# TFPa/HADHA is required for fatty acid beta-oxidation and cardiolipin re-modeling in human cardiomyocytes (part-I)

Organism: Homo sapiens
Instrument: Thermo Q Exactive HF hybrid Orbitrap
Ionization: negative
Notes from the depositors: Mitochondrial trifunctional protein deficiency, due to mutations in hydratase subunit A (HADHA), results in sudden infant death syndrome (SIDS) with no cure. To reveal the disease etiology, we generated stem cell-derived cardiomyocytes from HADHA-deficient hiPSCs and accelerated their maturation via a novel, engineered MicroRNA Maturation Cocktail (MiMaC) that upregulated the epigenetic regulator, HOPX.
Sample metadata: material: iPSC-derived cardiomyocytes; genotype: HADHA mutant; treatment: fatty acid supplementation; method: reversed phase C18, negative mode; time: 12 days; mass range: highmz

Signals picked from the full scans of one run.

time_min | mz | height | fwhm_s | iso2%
3.79 | 1210.1653 | 4.3e4 | 4 | -
3.79 | 1397.7182 | 4.1e4 | 4 | -
3.79 | 1632.4220 | 3.9e4 | 4 | -
3.79 | 1645.9300 | 3.7e4 | 1 | -
3.79 | 1630.9173 | 3.1e4 | 1 | -
3.79 | 1273.6638 | 3.0e4 | 4 | -
3.79 | 1597.4559 | 3.0e4 | 1 | -
3.79 | 1577.4366 | 2.9e4 | 1 | -
3.79 | 1643.4262 | 2.9e4 | 1 | -
3.79 | 1619.4297 | 2.7e4 | 1 | 102
3.79 | 1655.4260 | 2.5e4 | 4 | -
3.79 | 1601.4377 | 2.4e4 | 4 | -
3.79 | 1958.2032 | 2.3e4 | 1 | 90
3.80 | 1291.6700 | 1.0e5 | 2 | 54
3.80 | 1998.2461 | 7.2e4 | 1 | -
3.80 | 1271.6611 | 7.2e4 | 4 | -
3.80 | 1337.6957 | 6.1e4 | 4 | -
3.80 | 1586.9674 | 5.3e4 | 3 | -
3.80 | 1294.6527 | 5.0e4 | 2 | -
3.80 | 1278.6745 | 4.3e4 | 4 | -
3.80 | 1313.6494 | 3.1e4 | 1 | -
3.80 | 1384.7054 | 2.9e4 | 4 | -
3.80 | 1646.4342 | 2.6e4 | 1 | -
3.80 | 1353.6662 | 2.6e4 | 1 | -
3.80 | 1267.6232 | 2.5e4 | 1 | -
3.80 | 1617.9434 | 2.5e4 | 1 | -
3.80 | 1628.4447 | 2.5e4 | 1 | -
3.80 | 1217.6503 | 2.5e4 | 1 | -
3.81 | 1251.7251 | 3.0e4 | 2 | -
3.84 | 1259.7263 | 7.4e4 | 2 | 31
3.84 | 1464.0663 | 3.0e4 | 2 | 34
3.84 | 1948.2284 | 2.5e4 | 2 | -
3.84 | 1645.9985 | 2.4e4 | 1 | 81
3.85 | 1564.0095 | 1.9e5 | 2 | -
3.85 | 1514.0834 | 1.2e5 | 2 | 44
3.85 | 1666.0591 | 1.1e5 | 2 | 73
3.85 | 1492.0131 | 6.1e4 | 2 | 42
3.85 | 1638.0216 | 6.1e4 | 3 | -
3.85 | 1578.0137 | 4.4e4 | 2 | 49
3.85 | 1688.0484 | 3.2e4 | 2 | -
3.85 | 1408.9222 | 3.1e4 | 2 | 60
3.85 | 1974.2447 | 2.9e4 | 2 | 74
3.85 | 1235.6898 | 2.2e4 | 2 | -
3.85 | 1996.2297 | 2.2e4 | 2 | 71
3.85 | 1664.0426 | 7.2e4 | 3 | -
3.85 | 1636.0068 | 5.1e4 | 2 | -
3.85 | 1722.0314 | 3.0e4 | 3 | -
3.86 | 1628.0279 | 1.8e5 | 2 | -
3.86 | 1650.0074 | 9.3e4 | 2 | -
3.86 | 1696.0322 | 7.9e4 | 2 | 75
3.86 | 1699.0064 | 6.1e4 | 2 | -
3.86 | 1718.0086 | 2.6e4 | 3 | 82
3.86 | 1727.0437 | 2.5e4 | 3 | -
3.86 | 1733.9840 | 2.4e4 | 4 | 83
3.86 | 1640.0417 | 1.5e5 | 3 | -
3.86 | 1678.0433 | 1.2e5 | 2 | -
3.86 | 1645.0759 | 6.1e4 | 2 | -
3.86 | 1671.9831 | 5.9e4 | 2 | -
3.86 | 1778.0395 | 2.3e4 | 2 | -
3.86 | 1713.0012 | 2.2e4 | 3 | -
3.87 | 1313.7510 | 5.4e4 | 2 | -
3.89 | 1314.7544 | 4.6e4 | 3 | -
3.89 | 1675.0009 | 4.1e4 | 6 | -
3.89 | 1540.0071 | 3.4e4 | 3 | -
3.90 | 1672.0283 | 5.6e4 | 3 | -
3.90 | 1490.0827 | 2.8e4 | 2 | 37
3.90 | 1648.0299 | 1.1e5 | 2 | -
3.90 | 1518.0285 | 9.8e4 | 2 | 48
3.90 | 1588.0078 | 7.8e4 | 5 | -
3.90 | 1386.9231 | 2.7e4 | 2 | -
3.90 | 1529.0087 | 2.7e4 | 2 | -
3.90 | 1211.6823 | 2.6e4 | 3 | 69
3.90 | 1204.7434 | 2.5e4 | 3 | 10
3.90 | 1222.7127 | 2.2e4 | 3 | -
3.91 | 1235.7257 | 1.3e5 | 3 | 27
3.91 | 1926.2437 | 8.6e4 | 2 | 63
3.91 | 1673.0334 | 5.2e4 | 3 | -
3.91 | 1221.7085 | 3.2e4 | 3 | -
3.91 | 1530.0131 | 3.1e4 | 2 | -
3.91 | 1730.0413 | 2.9e4 | 2 | -
3.91 | 1479.9891 | 2.6e4 | 3 | -
3.91 | 1543.8089 | 2.4e4 | 1 | -
3.91 | 1622.9760 | 2.2e4 | 3 | -
3.91 | 1972.2262 | 2.1e4 | 3 | -
3.91 | 1649.0329 | 1.1e5 | 2 | -
3.91 | 1623.9819 | 8.1e4 | 3 | -
3.91 | 1579.0217 | 7.2e4 | 2 | -
3.91 | 1948.2256 | 5.4e4 | 2 | 104
3.91 | 1384.9199 | 4.7e4 | 3 | -
3.91 | 1670.0040 | 3.3e4 | 3 | -
3.91 | 1203.7387 | 3.0e4 | 3 | -
3.91 | 1612.0061 | 3.0e4 | 4 | -
3.91 | 1725.0238 | 2.3e4 | 6 | -
3.92 | 1602.0080 | 1.1e5 | 3 | -
3.92 | 1625.9964 | 8.2e4 | 3 | -
3.92 | 1407.0066 | 4.8e4 | 2 | -
3.92 | 1601.0010 | 3.8e4 | 3 | -
3.92 | 1724.0218 | 3.0e4 | 3 | -
3.92 | 1731.0627 | 2.8e4 | 1 | -
3.92 | 1686.9863 | 2.3e4 | 4 | -
